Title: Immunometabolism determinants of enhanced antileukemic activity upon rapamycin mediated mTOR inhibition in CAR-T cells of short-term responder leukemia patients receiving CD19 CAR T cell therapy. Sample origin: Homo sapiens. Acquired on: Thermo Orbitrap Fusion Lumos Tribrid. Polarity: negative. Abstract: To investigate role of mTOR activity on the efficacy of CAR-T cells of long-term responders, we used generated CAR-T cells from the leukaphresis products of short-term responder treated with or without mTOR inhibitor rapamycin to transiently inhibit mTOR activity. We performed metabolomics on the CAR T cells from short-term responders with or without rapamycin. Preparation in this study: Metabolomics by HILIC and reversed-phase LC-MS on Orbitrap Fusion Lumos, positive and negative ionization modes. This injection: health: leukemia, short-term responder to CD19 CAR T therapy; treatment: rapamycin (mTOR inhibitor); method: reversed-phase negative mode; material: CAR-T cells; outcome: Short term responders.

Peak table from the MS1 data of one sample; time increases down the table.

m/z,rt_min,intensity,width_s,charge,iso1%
342.9831,13.01,5.1e5,11,-,-
310.9951,13.01,4.7e5,59,-,-
399.0458,13.01,2.4e5,44,-,-
248.9604,13.01,1.7e5,9,-,-
131.0350,13.01,1.3e5,3,-,-
326.1877,13.01,1.2e5,4,-,-
299.0129,13.02,5.6e5,58,-,-
293.0040,13.02,4.3e5,85,-,-
351.0448,13.03,3.9e5,40,-,-
379.0394,13.03,3.4e5,63,-,-
329.0231,13.03,3.2e5,56,-,-
313.0290,13.03,2.1e5,32,-,-
331.0388,13.03,2.0e5,37,-,-
307.0190,13.04,6.8e5,30,-,-
213.1496,13.04,1.5e5,4,-,-
261.0156,13.05,4.5e5,46,-,-
245.0210,13.05,1.6e5,25,-,-
317.1607,13.05,1.4e5,6,-,-
385.0299,13.06,5.2e5,71,-,-
349.0292,13.06,4.2e5,56,-,-
367.0394,13.06,3.2e5,61,-,-
287.2227,13.06,2.8e5,7,-,-
329.2335,13.06,1.9e5,17,-,-
549.0191,13.06,1.7e5,15,-,-
245.0029,13.06,6.0e5,79,-,-
313.0107,13.08,5.8e5,72,-,-
339.0255,13.08,4.8e5,36,-,-
459.0467,13.08,2.7e5,86,-,-
355.0393,13.08,1.9e5,3,-,-
397.0300,13.08,6.0e5,65,-,-
361.0293,13.08,3.6e5,62,-,-
475.1972,13.08,3.2e5,4,-,-
356.9795,13.08,1.9e5,8,-,-
551.0347,13.08,1.9e5,17,-,-
260.9793,13.08,1.7e5,11,-,-
543.0092,13.08,1.6e5,9,-,-
157.0507,13.08,1.5e5,11,-,-
412.9873,13.08,1.5e5,3,-,-
255.0257,13.08,1.4e5,6,-,-
493.0497,13.09,2.0e5,7,-,-
389.0428,13.09,1.8e5,40,-,-
390.9839,13.09,1.5e5,4,-,-
407.0330,13.11,3.6e5,65,-,-
328.9860,13.13,3.3e5,57,-,-
241.1445,13.13,3.1e5,12,-,-
220.1469,13.14,5.9e5,4,-,-
251.1288,13.14,5.4e5,5,-,-
306.9824,13.14,3.3e5,37,-,-
411.0461,13.14,3.3e5,51,-,-
363.0449,13.14,2.2e5,29,-,-
286.2105,13.14,2.1e5,3,-,-
421.0490,13.14,1.9e5,14,-,-
298.9761,13.15,3.6e5,11,-,-
187.1340,13.15,2.5e5,5,-,-
425.0239,13.16,6.3e5,68,-,-
251.0116,13.16,3.6e5,45,-,-
307.1561,13.17,1.8e5,3,-,-
373.0296,13.18,2.9e5,40,-,-
283.1913,13.19,7.0e5,41,-,-
341.0231,13.19,3.7e5,49,-,-
447.0466,13.19,1.7e5,4,-,-
325.2020,13.20,2.2e5,7,-,-
327.0075,13.21,6.3e5,57,-,-
287.2227,13.21,2.2e5,5,-,-
365.0407,13.21,1.8e5,12,-,-
331.0386,13.21,1.7e5,3,-,-
397.0668,13.21,1.6e5,4,-,-
248.9604,13.21,1.6e5,7,-,-
252.9907,13.22,5.3e5,105,-,-
282.9811,13.22,4.2e5,21,-,-
263.0123,13.22,3.8e5,107,-,-
359.0327,13.22,2.9e5,62,-,-
514.9963,13.22,1.6e5,5,-,-
359.0138,13.23,6.9e5,49,-,-
347.0137,13.23,5.6e5,66,-,-
231.0052,13.23,5.0e5,60,-,-
381.0352,13.23,4.4e5,44,-,-
331.0210,13.23,3.6e5,145,-,-
315.2542,13.23,3.3e5,7,-,-
327.0260,13.23,3.2e5,78,-,-
443.0525,13.23,2.3e5,45,-,-
583.0226,13.23,1.8e5,9,-,-
245.0209,13.23,1.6e5,5,-,-
351.0257,13.24,3.5e5,51,-,-
334.9771,13.24,3.4e5,26,-,-
341.2333,13.24,1.8e5,2,-,-
589.0316,13.24,1.8e5,3,-,-
232.9843,13.26,6.3e5,7,-,-
439.0394,13.26,3.6e5,62,-,-
523.0597,13.26,1.8e5,8,-,-
312.9919,13.27,6.0e5,56,-,-
417.0366,13.27,4.3e5,59,-,-
366.9833,13.27,3.7e5,36,-,-
270.9814,13.27,3.0e5,49,-,-
383.0510,13.27,2.8e5,37,-,-
325.0291,13.27,2.5e5,70,-,-
401.0418,13.28,5.6e5,46,-,-
455.0527,13.28,1.7e5,5,-,-
216.9894,13.29,3.7e5,63,-,-
371.0320,13.29,2.7e5,44,-,-
342.0073,13.29,1.8e5,21,-,-
379.0198,13.30,6.3e5,47,-,-
395.0510,13.30,1.8e5,17,-,-
257.1758,13.30,1.7e5,3,-,-
363.0271,13.31,4.3e5,114,-,-
431.0522,13.31,2.8e5,37,-,-
378.9833,13.31,2.5e5,33,-,-
344.9791,13.31,2.3e5,7,-,-
248.9793,13.31,1.8e5,9,-,-
343.2127,13.31,1.8e5,5,-,-
457.0302,13.32,5.6e5,55,-,-
362.9888,13.32,4.8e5,50,-,-
392.9801,13.32,3.8e5,35,-,-
475.1975,13.32,3.6e5,6,-,-
330.9825,13.32,2.9e5,50,-,-
356.0232,13.32,1.9e5,30,-,-
423.0462,13.32,1.9e5,25,-,-
369.0164,13.33,6.3e5,47,-,-
403.0386,13.33,2.8e5,52,-,-
393.0356,13.33,2.7e5,46,-,-
413.0420,13.34,3.3e5,57,-,-
364.9853,13.35,3.7e5,60,-,-
405.0361,13.35,2.5e5,33,-,-
345.0166,13.36,6.1e5,65,-,-
411.0267,13.36,5.1e5,55,-,-
423.0272,13.36,4.5e5,55,-,-
581.0254,13.36,2.0e5,6,-,-
345.0353,13.36,2.0e5,29,-,-
484.9868,13.36,1.9e5,7,-,-
593.0449,13.36,1.7e5,3,-,-
471.0461,13.37,2.8e5,60,-,-
492.1560,13.38,3.2e5,3,-,-
299.1500,13.38,2.8e5,8,-,-
587.0360,13.38,1.9e5,5,-,-
457.0494,13.38,1.7e5,5,-,-
426.9840,13.38,1.6e5,7,-,-
425.0425,13.39,2.3e5,34,-,-
545.0442,13.39,1.6e5,4,-,-
349.0114,13.39,6.7e5,125,-,-
389.0229,13.39,5.3e5,48,-,-
409.0301,13.39,5.2e5,57,-,-
410.9896,13.39,4.4e5,54,-,-
424.9866,13.39,4.0e5,49,-,-
383.0316,13.39,3.6e5,47,-,-
529.0504,13.39,2.0e5,5,-,-
591.0481,13.39,1.8e5,6,-,-
336.9732,13.40,2.7e5,6,-,-
235.1704,13.41,3.6e5,4,-,-
391.0392,13.42,2.2e5,50,-,-
429.0366,13.43,5.2e5,63,-,-
374.0136,13.43,2.0e5,5,-,-
351.2177,13.44,4.0e5,3,-,-
341.2333,13.44,3.3e5,10,-,-
407.0141,13.45,6.3e5,56,-,-
236.9958,13.45,5.5e5,100,-,-
388.9856,13.45,5.2e5,34,-,-
395.0334,13.45,3.5e5,110,-,-
575.0153,13.45,2.9e5,11,-,-
423.1525,13.45,2.9e5,2,-,-
415.0576,13.45,2.9e5,41,-,-
325.2020,13.45,2.6e5,4,-,-
447.0458,13.45,2.4e5,21,-,-
429.0174,13.46,6.8e5,55,-,-
271.1913,13.46,6.8e5,5,-,-
269.0022,13.46,5.7e5,127,-,-
421.0294,13.46,5.2e5,38,-,-
435.0452,13.46,2.3e5,25,-,-
503.0527,13.46,2.1e5,21,-,-
441.0363,13.48,3.7e5,63,-,-
258.9813,13.48,2.7e5,15,-,-
437.0427,13.48,2.6e5,21,-,-
484.9866,13.48,1.9e5,5,-,-
323.1503,13.49,3.0e5,4,-,-
609.0383,13.50,2.3e5,25,-,-
426.9835,13.50,1.9e5,9,-,-
433.0483,13.51,5.0e5,49,-,-
401.0228,13.53,6.4e5,49,-,-
377.0231,13.53,5.6e5,67,-,-
391.0203,13.53,5.2e5,46,-,-
433.0298,13.53,5.1e5,60,-,-
449.0430,13.53,4.2e5,40,-,-
443.0332,13.53,3.8e5,55,-,-
475.0395,13.53,3.5e5,59,-,-
505.0493,13.53,2.8e5,45,-,-
455.0521,13.53,1.9e5,4,-,-
178.9932,13.53,1.9e5,6,-,-
427.0019,13.54,6.9e5,55,-,-
507.0269,13.54,5.9e5,62,-,-
420.9925,13.54,5.9e5,46,-,-
489.0365,13.54,4.3e5,68,-,-
539.0336,13.54,4.3e5,55,-,-
465.0364,13.54,4.1e5,41,-,-
415.0389,13.54,2.6e5,54,-,-
593.0254,13.54,2.5e5,10,-,-
327.2178,13.54,2.5e5,8,-,-
477.0549,13.54,2.4e5,25,-,-
255.1966,13.54,2.2e5,5,-,-
273.1342,13.54,2.1e5,12,-,-
216.8538,13.54,2.0e5,4,-,-
145.0507,13.54,2.0e5,5,-,-
